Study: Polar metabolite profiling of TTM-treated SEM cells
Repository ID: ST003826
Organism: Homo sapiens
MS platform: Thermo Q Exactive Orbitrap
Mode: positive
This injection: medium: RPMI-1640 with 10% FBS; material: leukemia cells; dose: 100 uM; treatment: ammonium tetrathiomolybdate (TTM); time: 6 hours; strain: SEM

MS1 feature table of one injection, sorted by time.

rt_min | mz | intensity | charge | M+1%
6.03 | 134.118 | 2.7e5 | - | -
6.03 | 182.093 | 1.6e5 | - | -
6.03 | 157.072 | 1.5e5 | - | -
6.03 | 172.097 | 1.3e5 | - | -
6.03 | 348.130 | 1.0e5 | - | -
6.03 | 149.060 | 9.8e4 | - | -
6.05 | 247.110 | 6.1e5 | - | -
6.05 | 102.058 | 5.7e5 | - | -
6.05 | 229.100 | 4.5e5 | - | -
6.05 | 120.069 | 4.1e5 | - | -
6.05 | 120.061 | 3.8e5 | - | -
6.05 | 189.075 | 3.3e5 | - | -
6.05 | 182.191 | 1.8e5 | - | -
6.05 | 277.137 | 1.7e5 | - | -
6.05 | 546.008 | 1.3e5 | - | -
6.05 | 338.109 | 1.1e5 | - | -
6.05 | 200.184 | 9.5e4 | - | -
6.07 | 246.114 | 1.8e5 | - | -
6.07 | 912.012 | 1.3e5 | - | -
6.07 | 300.120 | 1.1e5 | - | -
6.07 | 384.297 | 1.1e5 | - | -
6.07 | 449.339 | 9.9e4 | - | -
6.07 | 155.046 | 9.8e4 | - | -
6.08 | 102.052 | 6.2e5 | - | -
6.08 | 104.060 | 3.2e5 | - | -
6.08 | 272.186 | 1.2e5 | - | -
6.10 | 576.006 | 6.9e5 | 1 | 30
6.10 | 512.417 | 1.1e5 | - | -
6.12 | 349.142 | 3.4e5 | - | -
6.12 | 331.003 | 1.1e5 | - | -
6.12 | 358.369 | 1.1e5 | - | -
6.14 | 199.181 | 7.6e5 | - | -
6.14 | 122.070 | 3.6e5 | - | -
6.14 | 103.052 | 2.8e5 | - | -
6.14 | 602.003 | 2.4e5 | - | -
6.14 | 424.364 | 1.5e5 | - | -
6.14 | 526.433 | 1.5e5 | - | -
6.14 | 570.459 | 1.4e5 | - | -
6.14 | 274.275 | 1.3e5 | - | -
6.14 | 557.995 | 1.3e5 | - | -
6.16 | 74.060 | 9.1e5 | - | -
6.16 | 810.983 | 4.5e5 | - | -
6.16 | 236.113 | 3.8e5 | - | -
6.16 | 420.958 | 2.5e5 | - | -
6.16 | 218.176 | 1.6e5 | - | -
6.16 | 498.029 | 1.6e5 | - | -
6.16 | 240.098 | 1.3e5 | - | -
6.16 | 79.029 | 1.2e5 | - | -
6.18 | 230.103 | 9.3e5 | - | -
6.18 | 185.165 | 8.3e5 | - | -
6.18 | 170.118 | 2.7e5 | - | -
6.18 | 101.071 | 2.5e5 | - | -
6.18 | 278.248 | 1.0e5 | - | -
6.18 | 224.040 | 9.5e4 | - | -
6.20 | 216.098 | 2.0e5 | - | -
6.20 | 120.085 | 1.1e5 | - | -
6.20 | 290.124 | 9.1e4 | - | -
6.22 | 180.033 | 2.7e5 | - | -
6.22 | 121.063 | 2.2e5 | - | -
6.22 | 159.083 | 1.7e5 | - | -
6.22 | 146.062 | 1.6e5 | - | -
6.22 | 459.977 | 1.5e5 | - | -
6.24 | 124.059 | 2.7e5 | - | -
6.24 | 141.072 | 2.4e5 | - | -
6.24 | 185.074 | 1.2e5 | - | -
6.24 | 152.035 | 9.4e4 | - | -
6.26 | 160.074 | 3.5e5 | - | -
6.26 | 142.064 | 2.3e5 | - | -
6.26 | 205.087 | 9.7e4 | - | -
6.28 | 80.050 | 9.4e4 | - | -
6.28 | 85.048 | 9.4e4 | - | -
6.30 | 159.070 | 2.9e5 | - | -
6.30 | 159.072 | 2.3e5 | - | -
6.30 | 164.082 | 2.0e5 | - | -
6.30 | 218.086 | 1.5e5 | - | -
6.30 | 242.078 | 1.3e5 | - | -
6.30 | 496.940 | 1.1e5 | - | -
6.30 | 300.202 | 1.1e5 | - | -
6.30 | 251.048 | 9.4e4 | - | -
6.31 | 434.937 | 7.9e5 | - | -
6.31 | 816.934 | 7.1e5 | - | -
6.31 | 830.908 | 1.4e5 | - | -
6.31 | 436.933 | 1.2e5 | - | -
6.31 | 166.072 | 1.2e5 | - | -
6.33 | 129.105 | 3.3e5 | - | -
6.35 | 286.250 | 1.4e5 | - | -
6.37 | 128.144 | 1.1e5 | - | -
6.39 | 129.105 | 3.0e5 | - | -
6.39 | 435.940 | 1.4e5 | - | -
6.39 | 163.076 | 1.0e5 | - | -
6.41 | 836.917 | 6.4e5 | 1 | 38
6.41 | 630.051 | 4.9e5 | 1 | 31
6.41 | 455.034 | 4.0e5 | - | -
6.41 | 198.088 | 1.1e5 | - | -
6.43 | 513.088 | 7.9e5 | 1 | 21
6.43 | 167.155 | 6.9e5 | - | -
6.43 | 244.093 | 5.1e5 | - | -
6.43 | 178.123 | 3.1e5 | - | -
6.43 | 852.892 | 2.3e5 | 1 | 52
6.43 | 413.143 | 1.3e5 | - | -
